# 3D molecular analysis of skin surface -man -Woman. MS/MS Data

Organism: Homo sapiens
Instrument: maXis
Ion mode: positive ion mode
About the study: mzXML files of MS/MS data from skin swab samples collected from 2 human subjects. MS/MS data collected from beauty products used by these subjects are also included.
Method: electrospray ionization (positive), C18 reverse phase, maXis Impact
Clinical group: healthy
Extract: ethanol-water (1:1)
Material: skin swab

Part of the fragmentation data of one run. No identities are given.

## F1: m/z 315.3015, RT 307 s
m/z (Th);Relative
254.247;100
315.300;59
312.151;39
227.065;39
214.085;36
220.105;35
281.256;35
185.125;34
209.161;34
250.251;30

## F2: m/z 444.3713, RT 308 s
m/z (Th);Relative
444.368;100
173.102;30
292.177;28
321.235;28
160.066;27
227.179;25
352.194;25
291.177;23
107.084;23
157.082;23

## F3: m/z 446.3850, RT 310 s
m/z (Th);Relative
446.385;100
444.367;82
325.282;32
405.758;32
342.104;31
229.153;30
443.778;30
429.280;29
300.808;28
363.976;28

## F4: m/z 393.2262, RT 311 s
m/z (Th);Relative
327.226;100
391.050;81
349.297;80
134.982;78
116.040;77
352.672;75
121.096;72
192.969;72
292.115;72
353.197;70

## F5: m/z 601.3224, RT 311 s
m/z (Th);Relative
583.306;100
227.128;82
586.738;61
126.064;58
573.833;54
294.965;53
303.153;51
582.792;51
481.009;50
178.998;49

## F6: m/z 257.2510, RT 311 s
m/z (Th);Relative
163.985;100
197.113;59
257.247;59
197.186;52
237.191;51
240.102;51
198.034;49
155.145;48
237.075;44
248.115;44

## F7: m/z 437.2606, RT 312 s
m/z (Th);Relative
435.287;100
435.268;83
127.110;81
435.342;81
125.096;80
384.256;79
434.300;71
183.143;70
232.182;70
162.089;67

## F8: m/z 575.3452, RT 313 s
m/z (Th);Relative
369.225;100
227.129;94
387.239;80
415.234;71
557.336;54
245.141;40
397.220;37
539.321;35
388.238;32
182.963;29

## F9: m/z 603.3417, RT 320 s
m/z (Th);Relative
397.221;100
415.235;92
125.100;80
221.137;78
227.131;67
567.332;63
280.182;52
373.299;52
163.079;50
300.290;50

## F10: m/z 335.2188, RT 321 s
m/z (Th);Relative
335.217;100
269.137;27
260.976;27
275.128;27
297.140;27
241.183;26
333.124;24
320.144;23
189.072;22
222.960;22

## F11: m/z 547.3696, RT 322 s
m/z (Th);Relative
545.330;100
545.295;33
529.347;22
176.911;21
401.325;20
390.161;19
517.632;18
533.310;18
545.094;18
363.214;17

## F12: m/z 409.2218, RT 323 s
m/z (Th);Relative
409.218;100
407.239;35
319.180;27
365.695;21
229.082;19
143.108;18
407.190;18
407.299;18
112.041;16
312.187;16

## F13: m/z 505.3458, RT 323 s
m/z (Th);Relative
503.290;100
503.303;37
404.245;33
465.125;33
503.419;30
144.090;29
440.214;28
267.159;28
214.115;26
233.157;26

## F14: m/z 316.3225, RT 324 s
m/z (Th);Relative
316.321;100
314.323;33
269.266;16
300.293;13
282.285;12
177.126;11
199.167;11
244.231;11
255.995;10
105.948;10

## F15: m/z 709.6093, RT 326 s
m/z (Th);Relative
366.294;100
367.239;43
677.793;42
619.278;36
601.089;34
693.891;31
673.226;30
469.245;28
561.355;28
606.179;28

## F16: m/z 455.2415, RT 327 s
m/z (Th);Relative
455.240;100
209.083;21
292.210;20
326.291;20
331.684;20
211.079;19
402.202;19
159.076;19
173.801;18
131.087;17

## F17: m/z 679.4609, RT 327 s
m/z (Th);Relative
679.464;100
677.373;38
412.250;36
271.149;34
452.685;30
197.049;29
236.135;29
568.265;28
590.480;28
676.979;26

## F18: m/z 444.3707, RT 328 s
m/z (Th);Relative
444.367;100
325.271;19
327.215;13
275.924;13
355.158;13
442.764;13
221.122;11
325.327;11
338.192;11
141.125;11

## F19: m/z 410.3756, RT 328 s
m/z (Th);Relative
410.375;100
348.346;16
254.119;16
229.169;16
253.105;16
350.317;15
383.242;15
375.209;14
305.813;14
349.197;14

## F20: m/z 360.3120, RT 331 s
m/z (Th);Relative
360.311;100
132.104;27
255.233;17
343.257;9
344.307;8
232.109;6
257.196;5
197.770;5
150.109;5
277.172;5

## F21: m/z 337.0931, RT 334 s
m/z (Th);Relative
254.938;100
328.827;97
191.191;89
235.173;84
295.195;83
105.075;80
228.185;80
299.181;70
335.216;69
303.305;67

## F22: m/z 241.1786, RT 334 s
m/z (Th);Relative
241.178;100
105.034;24
183.909;24
239.123;22
196.112;20
225.159;19
113.966;18
121.030;18
158.928;16
121.102;16

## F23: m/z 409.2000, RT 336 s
m/z (Th);Relative
409.197;100
293.218;22
406.244;21
323.232;20
320.290;20
177.086;19
391.211;18
317.288;16
123.077;15
398.694;15

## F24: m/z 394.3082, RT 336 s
m/z (Th);Relative
394.306;100
184.073;37
206.962;36
293.218;34
332.238;34
373.199;32
311.150;31
183.960;29
282.278;29
220.123;29

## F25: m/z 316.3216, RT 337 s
m/z (Th);Relative
316.321;100
279.236;10
299.165;8
250.172;7
149.124;7
314.302;7
131.087;6
301.678;6
309.184;6
149.059;5

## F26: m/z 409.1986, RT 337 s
m/z (Th);Relative
409.202;100
407.237;43
339.162;40
366.204;32
166.911;31
277.179;29
123.119;28
331.194;27
405.185;26
346.150;26

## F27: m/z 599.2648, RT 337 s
m/z (Th);Relative
599.265;100
597.318;81
337.270;65
581.352;63
109.101;61
554.220;57
119.085;55
537.349;54
200.898;50
250.805;48

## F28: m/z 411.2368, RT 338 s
m/z (Th);Relative
411.235;100
155.107;10
273.066;8
309.180;8
385.263;8
91.050;7
364.686;7
180.200;7
389.194;7
290.162;7

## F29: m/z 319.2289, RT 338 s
m/z (Th);Relative
317.330;100
317.168;63
301.219;51
317.233;37
222.980;34
316.315;29
160.130;27
264.239;27
307.084;27
317.199;27

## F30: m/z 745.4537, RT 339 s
m/z (Th);Relative
713.231;100
656.675;92
723.247;89
743.360;89
455.267;81
436.309;78
631.124;67
651.514;67
742.458;64
266.980;63
